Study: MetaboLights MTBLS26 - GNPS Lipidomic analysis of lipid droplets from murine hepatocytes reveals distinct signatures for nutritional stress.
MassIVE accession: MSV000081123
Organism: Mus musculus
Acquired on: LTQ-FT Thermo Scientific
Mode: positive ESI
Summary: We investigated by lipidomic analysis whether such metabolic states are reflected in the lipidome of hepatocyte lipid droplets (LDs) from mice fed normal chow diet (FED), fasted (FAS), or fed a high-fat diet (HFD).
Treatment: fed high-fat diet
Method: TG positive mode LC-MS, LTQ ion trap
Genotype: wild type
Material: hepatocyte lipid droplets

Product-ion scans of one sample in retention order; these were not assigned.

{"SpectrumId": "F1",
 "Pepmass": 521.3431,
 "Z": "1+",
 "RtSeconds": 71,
 "peaks": [[503.291, 100], [184.061, 45], [502.308, 12], [185.057, 10], [125.118, 1]]}

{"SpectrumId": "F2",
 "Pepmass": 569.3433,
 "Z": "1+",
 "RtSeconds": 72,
 "peaks": [[550.287, 100], [184.072, 89], [551.291, 44], [185.048, 5], [549.772, 2]]}

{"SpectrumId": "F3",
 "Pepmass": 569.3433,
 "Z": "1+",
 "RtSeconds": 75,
 "peaks": [[551.291, 100], [184.049, 45], [550.316, 43], [185.178, 7]]}

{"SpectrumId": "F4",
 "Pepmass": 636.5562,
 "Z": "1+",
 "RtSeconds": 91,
 "peaks": [[619.562, 100], [601.586, 92], [339.272, 49], [337.302, 22], [618.567, 14], [568.954, 13], [578.806, 9], [409.496, 7], [341.257, 6], [353.228, 6], [518.091, 3], [531.636, 3], [576.727, 2]]}

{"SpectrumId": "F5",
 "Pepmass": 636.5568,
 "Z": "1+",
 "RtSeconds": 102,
 "peaks": [[619.406, 100], [601.380, 63], [337.244, 30], [568.865, 9], [395.727, 7], [365.190, 6], [339.408, 3]]}

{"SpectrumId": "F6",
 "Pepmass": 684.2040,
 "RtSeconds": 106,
 "peaks": [[428.937, 100], [340.905, 34], [354.993, 22], [266.982, 5], [444.848, 3], [221.270, 3], [281.151, 3], [410.260, 3], [358.775, 3], [384.432, 3], [666.977, 2], [295.084, 2], [616.863, 2], [489.185, 2]]}

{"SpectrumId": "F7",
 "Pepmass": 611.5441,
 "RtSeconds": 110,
 "peaks": [[355.994, 100], [354.987, 71], [281.052, 12], [372.074, 5], [221.160, 5], [222.106, 5], [576.374, 5], [268.039, 5], [282.028, 4], [593.879, 4], [415.996, 3], [267.079, 3], [577.954, 3], [314.391, 2]]}

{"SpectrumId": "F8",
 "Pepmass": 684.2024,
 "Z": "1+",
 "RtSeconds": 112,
 "peaks": [[429.033, 100], [340.949, 33], [355.096, 23], [266.880, 5], [666.740, 5], [281.171, 5], [444.925, 3], [295.017, 3], [409.308, 3], [384.218, 3], [207.170, 2], [488.872, 2], [651.012, 2], [493.473, 2]]}

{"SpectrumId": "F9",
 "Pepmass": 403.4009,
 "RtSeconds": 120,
 "peaks": [[385.358, 100], [334.819, 70], [386.353, 42], [356.840, 33], [343.214, 16], [329.008, 15], [219.088, 15], [248.838, 13], [335.324, 13], [344.093, 12], [368.137, 10], [286.962, 8], [246.050, 8], [217.045, 8]]}

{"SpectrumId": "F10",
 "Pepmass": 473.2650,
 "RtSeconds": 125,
 "peaks": [[428.034, 100], [427.090, 41], [413.042, 30], [413.741, 18], [191.010, 18], [404.754, 16], [414.860, 13], [382.317, 13], [398.766, 12], [454.873, 11], [288.956, 11], [426.329, 10], [260.135, 10], [456.132, 9]]}

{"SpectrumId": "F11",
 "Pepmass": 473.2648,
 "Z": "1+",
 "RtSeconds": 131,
 "peaks": [[427.021, 100], [427.960, 48], [438.346, 24], [404.793, 22], [413.961, 16], [312.828, 13], [455.467, 13], [431.188, 13], [452.916, 11], [337.085, 11], [348.414, 10], [346.961, 8], [411.327, 6], [326.865, 5]]}

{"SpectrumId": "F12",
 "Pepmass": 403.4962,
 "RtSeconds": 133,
 "peaks": [[385.861, 100], [334.989, 84], [357.056, 66], [329.093, 64], [385.288, 50], [344.688, 35], [386.434, 34], [258.144, 27], [267.004, 27], [339.041, 27], [158.078, 24], [190.906, 20], [367.861, 16], [277.126, 15]]}

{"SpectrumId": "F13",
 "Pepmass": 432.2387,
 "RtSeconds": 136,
 "peaks": [[415.014, 100], [387.120, 42], [343.966, 29], [219.035, 10], [397.175, 7], [385.875, 6], [371.898, 6], [342.818, 5], [364.832, 4], [298.876, 3], [260.058, 2], [368.952, 2], [373.237, 2], [303.948, 2]]}

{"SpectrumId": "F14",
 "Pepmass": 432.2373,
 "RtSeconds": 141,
 "peaks": [[415.048, 100], [387.113, 71], [344.039, 42], [414.329, 22], [385.851, 14], [361.707, 13], [404.243, 11], [369.274, 10], [218.921, 8], [343.104, 6], [265.091, 6], [361.177, 6], [372.862, 4], [364.967, 4]]}

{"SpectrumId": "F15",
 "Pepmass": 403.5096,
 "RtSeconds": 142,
 "peaks": [[385.107, 100], [334.885, 89], [386.003, 45], [356.809, 41], [328.990, 36], [284.352, 28], [311.272, 18], [342.963, 13], [303.135, 11], [367.409, 11], [360.143, 10], [165.128, 10], [368.134, 9], [249.045, 9]]}

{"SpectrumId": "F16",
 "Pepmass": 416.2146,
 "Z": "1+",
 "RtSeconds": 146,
 "peaks": [[119.092, 100], [120.096, 70], [296.057, 14], [370.989, 12], [295.056, 8], [133.142, 7], [278.042, 5], [134.157, 4], [398.187, 4], [369.817, 4], [277.121, 3], [327.032, 3], [280.128, 2], [399.146, 2]]}

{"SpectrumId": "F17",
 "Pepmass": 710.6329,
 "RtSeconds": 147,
 "peaks": [[437.392, 100], [439.294, 40], [411.381, 34], [549.532, 19], [551.671, 19], [577.441, 18], [642.584, 14], [465.265, 14], [641.735, 5], [625.824, 5], [467.266, 5], [410.327, 4], [572.766, 3], [464.412, 3]]}

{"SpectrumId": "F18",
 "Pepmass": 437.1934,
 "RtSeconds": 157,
 "peaks": [[303.062, 100], [392.047, 33], [390.803, 21], [368.871, 18], [419.396, 8], [393.033, 7], [224.139, 5], [378.839, 4], [420.127, 4], [210.088, 4], [243.262, 4], [402.272, 3], [311.138, 2], [135.143, 2]]}

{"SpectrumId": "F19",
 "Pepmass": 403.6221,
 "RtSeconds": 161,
 "peaks": [[334.965, 100], [385.264, 87], [284.194, 46], [257.930, 33], [276.804, 31], [368.138, 30], [345.355, 25], [175.092, 20], [266.859, 18], [374.678, 18], [356.864, 15], [262.859, 11], [274.956, 10], [249.909, 5]]}

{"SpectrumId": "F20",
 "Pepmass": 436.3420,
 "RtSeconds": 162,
 "peaks": [[391.132, 100], [303.149, 13], [222.931, 5], [418.372, 3], [149.087, 3], [279.053, 2], [368.812, 1], [426.864, 1], [387.731, 1]]}

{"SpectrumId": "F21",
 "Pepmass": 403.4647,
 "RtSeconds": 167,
 "peaks": [[334.881, 100], [385.228, 54], [328.820, 49], [357.064, 36], [367.218, 23], [342.709, 23], [386.150, 23], [265.076, 19], [358.001, 19], [226.998, 17], [190.011, 16], [249.275, 14], [394.143, 14], [215.230, 11]]}

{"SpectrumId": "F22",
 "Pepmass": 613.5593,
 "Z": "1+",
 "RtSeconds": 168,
 "peaks": [[356.027, 100], [357.116, 98], [358.124, 93], [354.950, 41], [373.984, 23], [566.914, 21], [579.965, 15], [284.164, 13], [578.455, 11], [595.497, 11], [222.226, 11], [341.150, 10], [339.242, 9], [342.276, 9]]}

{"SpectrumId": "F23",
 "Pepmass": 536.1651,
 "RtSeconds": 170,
 "peaks": [[518.761, 100], [280.987, 52], [502.867, 37], [298.892, 3], [298.245, 3], [221.077, 3], [467.816, 2], [503.379, 1], [184.134, 1]]}

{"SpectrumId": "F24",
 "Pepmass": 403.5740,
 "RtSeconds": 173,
 "peaks": [[334.939, 100], [385.447, 55], [367.906, 43], [335.877, 34], [357.014, 27], [358.374, 26], [345.062, 21], [386.193, 20], [358.961, 19], [328.815, 19], [284.347, 16], [190.085, 15], [217.051, 14], [345.955, 13]]}

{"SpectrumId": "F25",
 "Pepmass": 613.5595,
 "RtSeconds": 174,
 "peaks": [[358.091, 100], [356.143, 72], [357.059, 61], [355.085, 17], [340.134, 14], [373.915, 11], [373.006, 11], [342.080, 9], [578.490, 8], [580.084, 8], [595.340, 8], [222.267, 8], [314.352, 7], [491.804, 6]]}

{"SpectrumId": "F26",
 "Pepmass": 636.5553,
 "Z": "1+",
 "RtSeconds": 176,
 "peaks": [[619.361, 100], [601.238, 61], [337.253, 26], [567.848, 18], [601.756, 11], [365.269, 11], [341.273, 10], [568.967, 10], [568.367, 9], [339.268, 8], [590.557, 8], [435.418, 5], [483.773, 4], [589.225, 4]]}

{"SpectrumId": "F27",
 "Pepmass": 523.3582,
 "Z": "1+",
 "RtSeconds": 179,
 "peaks": [[505.284, 100], [184.056, 46], [185.140, 14], [504.416, 3], [454.511, 2], [477.036, 1]]}

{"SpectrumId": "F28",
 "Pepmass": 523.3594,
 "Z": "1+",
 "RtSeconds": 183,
 "peaks": [[505.308, 100], [184.059, 40], [185.141, 13], [504.448, 4], [454.936, 1]]}

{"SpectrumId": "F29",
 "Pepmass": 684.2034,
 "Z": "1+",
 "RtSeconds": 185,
 "peaks": [[428.964, 100], [340.978, 35], [355.079, 27], [281.116, 4], [221.119, 4], [666.557, 4], [325.086, 2], [383.221, 2], [488.960, 2], [267.076, 2], [445.030, 2], [384.166, 2], [503.074, 2], [576.853, 2]]}

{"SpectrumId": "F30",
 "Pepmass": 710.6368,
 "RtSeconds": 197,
 "peaks": [[437.262, 100], [439.323, 43], [577.419, 30], [411.387, 30], [465.384, 30], [642.686, 25], [549.408, 21], [693.028, 16], [693.611, 14], [467.359, 11], [551.413, 6], [436.404, 5], [453.225, 4], [675.679, 4]]}

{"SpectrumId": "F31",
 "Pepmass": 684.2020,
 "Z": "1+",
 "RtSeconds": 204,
 "peaks": [[428.917, 100], [340.974, 36], [354.994, 22], [266.993, 5], [444.993, 4], [410.476, 4], [615.714, 3], [666.916, 3], [325.093, 3], [221.101, 3], [409.207, 2], [281.134, 2], [207.131, 2], [623.317, 2]]}

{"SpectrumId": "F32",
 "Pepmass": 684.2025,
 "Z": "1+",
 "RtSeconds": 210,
 "peaks": [[428.941, 100], [341.000, 33], [354.969, 21], [267.065, 8], [358.429, 4], [221.246, 4], [281.133, 4], [325.052, 3], [409.285, 3], [576.768, 3], [445.053, 2], [440.351, 2], [384.386, 2], [466.440, 2]]}

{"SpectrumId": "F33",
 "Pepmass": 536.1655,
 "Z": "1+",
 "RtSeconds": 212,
 "peaks": [[518.746, 100], [281.018, 50], [502.845, 31], [517.448, 1], [221.173, 1]]}

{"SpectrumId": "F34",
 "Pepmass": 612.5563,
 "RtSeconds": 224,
 "peaks": [[357.039, 100], [354.974, 46], [355.961, 35], [594.895, 13], [577.451, 12], [341.256, 10], [339.190, 8], [372.924, 8], [281.096, 7], [544.468, 7], [313.349, 6], [579.026, 6], [283.188, 5], [267.010, 4]]}

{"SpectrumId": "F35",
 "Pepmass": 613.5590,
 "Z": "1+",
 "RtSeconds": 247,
 "peaks": [[358.120, 100], [357.054, 86], [356.076, 84], [355.141, 26], [313.126, 16], [579.947, 15], [544.906, 15], [340.182, 15], [578.231, 14], [371.095, 9], [269.045, 9], [438.145, 7], [283.266, 6], [596.053, 5]]}

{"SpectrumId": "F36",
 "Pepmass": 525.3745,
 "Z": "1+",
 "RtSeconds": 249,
 "peaks": [[507.317, 100], [184.082, 30], [506.311, 11], [185.044, 8], [456.795, 1]]}

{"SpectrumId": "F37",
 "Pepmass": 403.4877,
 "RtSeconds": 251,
 "peaks": [[334.895, 100], [328.804, 65], [209.098, 24], [216.931, 20], [321.039, 19], [384.964, 17], [189.933, 15], [165.018, 14], [175.040, 13], [284.250, 12], [345.143, 11], [367.384, 11], [360.743, 10], [385.752, 10]]}

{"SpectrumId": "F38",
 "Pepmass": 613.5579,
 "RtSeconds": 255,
 "peaks": [[358.115, 100], [355.968, 75], [356.960, 70], [355.121, 26], [544.902, 17], [596.296, 11], [222.063, 9], [313.263, 7], [578.503, 7], [374.073, 7], [451.808, 6], [545.545, 6], [339.411, 5], [570.508, 5]]}

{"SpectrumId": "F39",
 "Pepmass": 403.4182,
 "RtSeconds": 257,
 "peaks": [[334.934, 100], [328.907, 50], [385.184, 32], [266.904, 20], [386.006, 16], [345.050, 15], [342.815, 14], [165.207, 12], [175.183, 10], [258.140, 10], [356.959, 10], [269.167, 7], [320.916, 7], [276.991, 6]]}

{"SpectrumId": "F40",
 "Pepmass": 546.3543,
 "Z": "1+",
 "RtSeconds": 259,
 "peaks": [[529.340, 100], [184.053, 83], [528.383, 62], [487.368, 39], [477.974, 4], [486.822, 3], [478.807, 2], [510.951, 2]]}

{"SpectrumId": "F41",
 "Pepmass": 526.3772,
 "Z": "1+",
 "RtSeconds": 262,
 "peaks": [[508.356, 100], [465.186, 35], [509.367, 22], [184.169, 17], [491.354, 10], [185.081, 9], [186.094, 6], [507.461, 5], [457.955, 3], [506.345, 2], [337.267, 1], [168.083, 1]]}

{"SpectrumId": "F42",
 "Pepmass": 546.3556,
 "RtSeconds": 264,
 "peaks": [[528.335, 100], [529.178, 76], [487.211, 50], [184.050, 43], [486.707, 2], [291.208, 2], [477.901, 1], [478.771, 1], [403.066, 1], [487.941, 1]]}

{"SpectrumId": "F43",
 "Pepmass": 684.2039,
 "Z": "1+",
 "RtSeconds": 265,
 "peaks": [[428.927, 100], [341.098, 38], [355.026, 17], [384.365, 4], [267.180, 4], [615.718, 3], [667.267, 3], [221.179, 3], [383.286, 3], [666.629, 2], [295.097, 2], [597.472, 2], [401.138, 2], [550.653, 1]]}

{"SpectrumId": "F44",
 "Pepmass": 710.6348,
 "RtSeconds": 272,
 "peaks": [[411.350, 100], [437.367, 91], [577.455, 80], [439.347, 76], [549.419, 40], [693.385, 16], [493.282, 13], [467.352, 9], [521.274, 8], [628.686, 8], [642.173, 8], [674.364, 6], [664.053, 5], [337.402, 5]]}

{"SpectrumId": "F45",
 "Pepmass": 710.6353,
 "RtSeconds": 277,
 "peaks": [[437.342, 100], [439.389, 82], [411.430, 60], [577.382, 59], [693.432, 37], [549.646, 34], [642.166, 18], [465.215, 17], [521.466, 11], [483.370, 10], [551.417, 9], [467.413, 7], [678.675, 7], [561.310, 6]]}

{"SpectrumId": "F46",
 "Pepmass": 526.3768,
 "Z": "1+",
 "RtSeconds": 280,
 "peaks": [[508.289, 100], [465.170, 45], [509.193, 23], [184.157, 18], [491.299, 13], [185.130, 6], [186.187, 6], [506.326, 4], [507.293, 4], [327.315, 1], [457.887, 1]]}

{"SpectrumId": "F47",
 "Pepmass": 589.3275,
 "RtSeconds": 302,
 "peaks": [[520.935, 100], [452.771, 42], [528.745, 42], [571.555, 30], [565.814, 26], [482.497, 19], [506.875, 14], [494.597, 14], [472.780, 14], [570.496, 12], [343.328, 10], [530.957, 9], [505.545, 5]]}

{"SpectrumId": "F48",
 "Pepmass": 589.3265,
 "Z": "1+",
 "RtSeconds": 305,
 "peaks": [[521.049, 100], [571.228, 21], [398.310, 17], [515.677, 15], [531.400, 14], [145.050, 11], [528.770, 10], [301.182, 5], [494.182, 5], [461.091, 5], [299.000, 5], [284.818, 5]]}

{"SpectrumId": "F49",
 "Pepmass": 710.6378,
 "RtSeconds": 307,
 "peaks": [[437.336, 100], [411.277, 72], [577.519, 50], [439.280, 31], [693.413, 23], [549.633, 15], [465.402, 13], [438.454, 11], [493.360, 11], [642.534, 9], [664.827, 7], [653.135, 7], [604.633, 6], [558.132, 5]]}

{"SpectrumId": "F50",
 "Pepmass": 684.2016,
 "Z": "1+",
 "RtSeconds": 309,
 "peaks": [[428.953, 100], [341.060, 38], [355.075, 25], [267.005, 8], [221.205, 3], [409.341, 3], [665.860, 3], [358.652, 3], [578.647, 3], [444.871, 2], [666.819, 2], [207.184, 2], [281.089, 2], [411.440, 2]]}

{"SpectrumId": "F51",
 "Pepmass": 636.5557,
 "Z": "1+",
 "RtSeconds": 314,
 "peaks": [[601.421, 100], [184.182, 48], [619.107, 45], [339.337, 24], [551.225, 22], [619.614, 20], [500.248, 20], [337.412, 10], [430.675, 6], [503.504, 5], [567.860, 5], [590.131, 4], [365.684, 4], [569.636, 2]]}

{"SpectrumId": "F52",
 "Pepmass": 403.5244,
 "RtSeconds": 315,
 "peaks": [[334.888, 100], [385.154, 38], [329.019, 33], [284.184, 28], [175.106, 20], [190.053, 19], [335.956, 16], [267.015, 14], [385.971, 14], [345.247, 13], [277.152, 11], [216.916, 11], [237.008, 9], [358.151, 8]]}

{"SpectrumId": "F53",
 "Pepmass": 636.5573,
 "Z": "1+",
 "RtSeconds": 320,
 "peaks": [[601.568, 100], [619.347, 71], [339.370, 48], [337.106, 47], [184.181, 17], [281.225, 15], [500.126, 15], [568.140, 14], [618.272, 11], [568.724, 10], [465.376, 9], [590.780, 6], [595.317, 4], [411.954, 4]]}

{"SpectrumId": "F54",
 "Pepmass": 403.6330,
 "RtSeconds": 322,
 "peaks": [[334.903, 100], [284.244, 57], [385.320, 37], [227.031, 35], [175.123, 19], [345.089, 17], [272.823, 15], [357.125, 14], [190.016, 13], [321.759, 12], [360.371, 11], [335.863, 10], [171.135, 9], [333.221, 8]]}

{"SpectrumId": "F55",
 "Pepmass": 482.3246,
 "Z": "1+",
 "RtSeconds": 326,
 "peaks": [[464.147, 100], [341.365, 57], [465.285, 10], [424.108, 6], [421.241, 5], [413.902, 2], [366.127, 1]]}

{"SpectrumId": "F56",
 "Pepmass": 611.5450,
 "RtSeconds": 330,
 "peaks": [[355.997, 100], [355.058, 77], [475.095, 14], [266.997, 7], [281.015, 7], [267.964, 6], [594.222, 5], [372.014, 5], [371.104, 5], [576.373, 4], [282.168, 4], [221.006, 4], [542.893, 4], [550.805, 4]]}

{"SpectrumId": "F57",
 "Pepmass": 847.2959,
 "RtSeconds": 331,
 "peaks": [[573.538, 100], [575.527, 99], [549.485, 66], [829.706, 51], [577.455, 17], [601.457, 14], [710.829, 11], [778.654, 11], [547.809, 8], [547.273, 8], [518.457, 8], [563.231, 6], [739.867, 5], [605.327, 5]]}

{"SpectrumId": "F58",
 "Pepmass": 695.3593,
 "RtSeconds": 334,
 "peaks": [[558.744, 100], [626.648, 41], [648.559, 33], [395.216, 32], [575.441, 24], [398.144, 18], [421.044, 17], [550.781, 14], [659.408, 13], [519.323, 12], [522.636, 7], [649.273, 7], [451.818, 6], [544.909, 6]]}

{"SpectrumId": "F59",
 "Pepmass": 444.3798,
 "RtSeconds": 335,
 "peaks": [[426.891, 100], [384.054, 57], [427.435, 36], [398.996, 34], [358.983, 25], [375.863, 23], [386.262, 22], [381.350, 21], [426.288, 18], [409.326, 12], [425.680, 12], [249.230, 11], [355.409, 11], [376.678, 10]]}

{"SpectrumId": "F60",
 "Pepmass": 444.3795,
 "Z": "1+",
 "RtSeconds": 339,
 "peaks": [[427.188, 100], [426.456, 73], [399.096, 47], [376.806, 30], [409.357, 22], [375.871, 17], [375.079, 16], [386.079, 15], [381.279, 13], [308.681, 13], [220.962, 10], [227.040, 10], [355.223, 10], [307.963, 10]]}

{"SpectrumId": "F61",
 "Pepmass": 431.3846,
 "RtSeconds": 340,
 "peaks": [[362.718, 100], [244.205, 81], [228.137, 79], [175.003, 76], [173.183, 53], [343.025, 48], [226.954, 28], [373.268, 27], [226.068, 24], [209.087, 22], [193.239, 19], [117.141, 18], [312.278, 16], [294.886, 15]]}

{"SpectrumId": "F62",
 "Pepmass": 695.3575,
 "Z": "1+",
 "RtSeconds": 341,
 "peaks": [[627.128, 100], [397.382, 64], [421.355, 52], [678.456, 30], [595.378, 27], [398.685, 19], [395.271, 19], [398.052, 16], [663.768, 15], [635.591, 14], [558.772, 9], [480.909, 7], [391.364, 6], [677.636, 5]]}

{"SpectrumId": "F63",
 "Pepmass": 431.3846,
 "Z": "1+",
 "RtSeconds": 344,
 "peaks": [[243.845, 100], [175.120, 38], [228.246, 27], [173.100, 25], [343.071, 23], [227.121, 13], [209.199, 12], [163.120, 11], [373.242, 11], [226.178, 7], [181.089, 6], [117.070, 6], [294.855, 6], [363.130, 6]]}

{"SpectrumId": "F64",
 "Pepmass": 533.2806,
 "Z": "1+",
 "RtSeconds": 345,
 "peaks": [[464.452, 100], [465.078, 85], [407.023, 56], [515.197, 40], [473.230, 37], [387.723, 27], [396.999, 24], [379.146, 16], [339.223, 12], [164.044, 11], [475.051, 11], [486.949, 11], [506.859, 10], [245.091, 5]]}

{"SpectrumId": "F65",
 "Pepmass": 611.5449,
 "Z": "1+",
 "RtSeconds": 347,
 "peaks": [[356.008, 100], [354.989, 72], [543.022, 11], [282.073, 10], [267.059, 10], [371.116, 9], [372.033, 7], [221.078, 6], [593.994, 5], [268.043, 5], [576.808, 4], [280.974, 4], [577.732, 3], [416.085, 2]]}

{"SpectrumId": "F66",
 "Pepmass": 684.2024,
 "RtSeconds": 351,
 "peaks": [[428.962, 100], [341.006, 30], [355.041, 12], [267.033, 4], [281.063, 3], [615.826, 3], [666.533, 2], [221.176, 2], [638.319, 2], [383.311, 1], [411.270, 1], [384.320, 1], [368.367, 1], [410.364, 1]]}

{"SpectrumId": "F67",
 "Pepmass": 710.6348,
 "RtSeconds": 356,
 "peaks": [[437.345, 100], [439.365, 68], [577.471, 56], [411.349, 45], [642.839, 20], [549.580, 19], [549.065, 18], [574.182, 12], [551.577, 11], [465.359, 10], [638.638, 10], [642.296, 10], [602.778, 8], [574.764, 8]]}

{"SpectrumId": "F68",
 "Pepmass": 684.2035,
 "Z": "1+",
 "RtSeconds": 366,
 "peaks": [[428.966, 100], [341.041, 31], [355.076, 21], [267.017, 6], [409.241, 4], [221.122, 3], [444.942, 3], [358.406, 2], [616.576, 1], [281.102, 1], [346.183, 1], [547.911, 1], [207.140, 1]]}

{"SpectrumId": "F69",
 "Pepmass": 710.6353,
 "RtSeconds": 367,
 "peaks": [[437.294, 100], [577.505, 51], [439.410, 50], [411.407, 46], [693.354, 29], [465.368, 25], [549.623, 18], [549.083, 14], [467.405, 12], [692.393, 11], [367.347, 10], [573.998, 9], [642.051, 8], [605.898, 7]]}

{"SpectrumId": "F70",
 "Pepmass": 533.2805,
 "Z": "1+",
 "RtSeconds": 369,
 "peaks": [[464.888, 100], [497.389, 50], [515.375, 38], [487.074, 30], [397.035, 24], [395.187, 15], [434.226, 14], [414.869, 12], [472.766, 10], [362.327, 10], [433.230, 9], [476.229, 8], [320.039, 8], [406.779, 8]]}

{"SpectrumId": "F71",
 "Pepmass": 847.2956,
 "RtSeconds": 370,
 "peaks": [[573.389, 100], [575.400, 72], [549.489, 55], [829.711, 49], [603.611, 23], [547.469, 21], [577.711, 11], [710.773, 9], [811.541, 8], [563.055, 5], [551.869, 5], [643.229, 4], [533.364, 2], [503.364, 2]]}

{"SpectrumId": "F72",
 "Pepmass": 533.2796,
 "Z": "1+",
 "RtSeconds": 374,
 "peaks": [[464.946, 100], [433.297, 65], [515.123, 63], [396.855, 52], [434.121, 39], [487.041, 37], [474.137, 23], [497.363, 21], [319.134, 17], [405.133, 12], [523.410, 11], [475.407, 10], [448.769, 9], [516.229, 9]]}

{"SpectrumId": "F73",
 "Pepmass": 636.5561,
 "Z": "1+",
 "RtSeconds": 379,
 "peaks": [[601.568, 100], [619.632, 58], [499.949, 39], [568.040, 25], [339.389, 17], [618.989, 13], [341.191, 13], [337.193, 13], [380.138, 10], [365.362, 10], [503.418, 7], [461.412, 7], [589.871, 5], [568.596, 5]]}

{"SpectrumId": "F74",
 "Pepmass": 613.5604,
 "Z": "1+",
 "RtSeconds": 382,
 "peaks": [[357.000, 100], [358.086, 78], [356.009, 59], [544.949, 32], [355.088, 29], [477.090, 21], [221.148, 15], [282.080, 14], [595.928, 13], [283.159, 12], [222.947, 7], [222.139, 7], [578.730, 6], [280.999, 6]]}

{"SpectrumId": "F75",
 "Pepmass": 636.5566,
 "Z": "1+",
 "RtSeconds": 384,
 "peaks": [[619.566, 100], [601.586, 69], [499.726, 24], [337.321, 22], [339.266, 21], [618.904, 19], [618.370, 19], [341.180, 9], [567.865, 6], [554.685, 6], [501.133, 6], [568.684, 6], [367.048, 5], [542.779, 5]]}

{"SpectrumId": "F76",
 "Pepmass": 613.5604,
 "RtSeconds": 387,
 "peaks": [[358.094, 100], [356.066, 87], [356.967, 79], [477.065, 48], [355.234, 26], [545.053, 23], [424.323, 18], [486.996, 13], [283.095, 11], [342.243, 11], [550.681, 10], [596.272, 9], [545.963, 9], [266.100, 8]]}

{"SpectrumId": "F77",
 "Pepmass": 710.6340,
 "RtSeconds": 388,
 "peaks": [[437.325, 100], [411.409, 26], [549.539, 26], [642.482, 19], [439.434, 17], [521.433, 15], [465.349, 14], [577.611, 14], [693.301, 11], [641.907, 5], [551.687, 4], [453.398, 3], [583.674, 3], [584.771, 3]]}

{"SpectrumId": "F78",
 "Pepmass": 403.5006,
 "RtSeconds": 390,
 "peaks": [[334.986, 100], [385.358, 40], [357.137, 33], [284.252, 21], [345.156, 19], [266.980, 11], [335.871, 11], [276.832, 9], [329.027, 9], [358.089, 8], [259.088, 8], [232.955, 5], [190.042, 5], [367.236, 4]]}

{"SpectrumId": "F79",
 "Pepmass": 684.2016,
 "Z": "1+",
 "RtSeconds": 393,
 "peaks": [[428.981, 100], [340.956, 30], [355.028, 21], [221.147, 7], [267.087, 4], [281.117, 3], [410.330, 3], [445.009, 3], [409.372, 3], [384.326, 2], [412.418, 2], [666.956, 2], [502.817, 2], [569.436, 2]]}

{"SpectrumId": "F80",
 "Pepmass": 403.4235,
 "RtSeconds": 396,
 "peaks": [[334.879, 100], [356.987, 34], [385.472, 24], [335.888, 18], [345.200, 12], [277.072, 11], [284.275, 10], [328.704, 9], [386.289, 9], [368.182, 9], [365.441, 8], [226.967, 7], [334.138, 6], [259.132, 6]]}

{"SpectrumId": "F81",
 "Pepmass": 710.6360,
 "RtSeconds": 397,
 "peaks": [[437.366, 100], [439.348, 78], [411.337, 74], [577.518, 55], [465.415, 42], [549.528, 38], [642.380, 15], [574.876, 10], [413.178, 9], [551.563, 9], [521.531, 9], [678.452, 8], [453.235, 6], [585.043, 6]]}

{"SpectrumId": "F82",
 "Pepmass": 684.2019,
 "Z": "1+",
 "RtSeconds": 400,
 "peaks": [[428.939, 100], [341.024, 30], [354.999, 25], [384.339, 4], [267.160, 3], [281.046, 3], [325.102, 3], [638.065, 2], [410.388, 2], [409.383, 2], [358.183, 2], [578.290, 2], [494.540, 1], [666.908, 1]]}

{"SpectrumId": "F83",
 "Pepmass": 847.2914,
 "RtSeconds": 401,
 "peaks": [[573.400, 100], [575.386, 56], [829.449, 34], [601.481, 29], [549.393, 25], [577.362, 10], [547.544, 9], [711.000, 3], [587.455, 2], [545.545, 2], [311.182, 2], [731.364, 2], [779.091, 2]]}

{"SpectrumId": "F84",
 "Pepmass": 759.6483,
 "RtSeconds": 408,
 "peaks": [[281.143, 100], [282.177, 79], [503.860, 55], [342.126, 51], [503.033, 46], [430.047, 38], [429.189, 36], [691.775, 23], [690.615, 22], [249.080, 20], [725.684, 17], [341.231, 16], [623.410, 9], [742.406, 7]]}

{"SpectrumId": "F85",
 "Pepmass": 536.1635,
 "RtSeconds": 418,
 "peaks": [[518.728, 100], [281.015, 72], [502.725, 55], [519.262, 18], [467.806, 7], [298.794, 4], [503.311, 3], [221.152, 2], [298.186, 2], [341.082, 1], [419.806, 1]]}

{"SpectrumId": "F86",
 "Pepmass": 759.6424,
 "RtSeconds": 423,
 "peaks": [[281.086, 100], [282.015, 58], [503.845, 51], [430.151, 41], [503.041, 32], [355.229, 21], [340.925, 20], [713.902, 15], [690.722, 13], [342.095, 12], [267.221, 7], [672.324, 6], [584.957, 6], [356.137, 6]]}

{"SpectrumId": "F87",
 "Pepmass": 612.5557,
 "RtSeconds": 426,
 "peaks": [[357.096, 100], [354.980, 41], [355.996, 34], [594.807, 14], [339.247, 13], [595.411, 9], [221.067, 8], [577.433, 7], [313.300, 7], [283.118, 6], [281.178, 5], [543.752, 5], [465.426, 4], [341.195, 4]]}

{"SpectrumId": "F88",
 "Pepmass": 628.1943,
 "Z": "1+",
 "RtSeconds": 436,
 "peaks": [[355.304, 100], [466.431, 64], [328.290, 27], [327.121, 15], [356.144, 14], [559.778, 11], [494.361, 9], [224.141, 8], [560.647, 7], [467.540, 7], [611.138, 7], [610.215, 6], [270.142, 5], [354.131, 5]]}

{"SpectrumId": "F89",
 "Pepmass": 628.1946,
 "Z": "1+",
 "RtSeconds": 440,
 "peaks": [[466.417, 100], [355.362, 79], [467.499, 36], [327.214, 24], [354.418, 20], [438.251, 19], [559.932, 17], [328.229, 15], [468.121, 12], [211.181, 10], [383.360, 8], [439.414, 7], [491.596, 7], [592.779, 7]]}

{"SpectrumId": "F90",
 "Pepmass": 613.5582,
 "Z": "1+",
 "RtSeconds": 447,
 "peaks": [[356.984, 100], [358.003, 70], [356.010, 52], [476.689, 22], [595.833, 14], [355.187, 12], [544.843, 12], [314.220, 9], [341.293, 9], [579.812, 6], [222.039, 6], [340.278, 6], [281.321, 6], [596.361, 5]]}

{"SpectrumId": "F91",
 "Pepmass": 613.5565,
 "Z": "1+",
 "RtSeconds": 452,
 "peaks": [[358.088, 100], [357.001, 91], [355.964, 76], [544.813, 35], [355.112, 28], [545.735, 25], [476.702, 20], [595.440, 14], [579.902, 14], [373.831, 11], [267.045, 11], [341.184, 10], [313.259, 10], [400.135, 7]]}
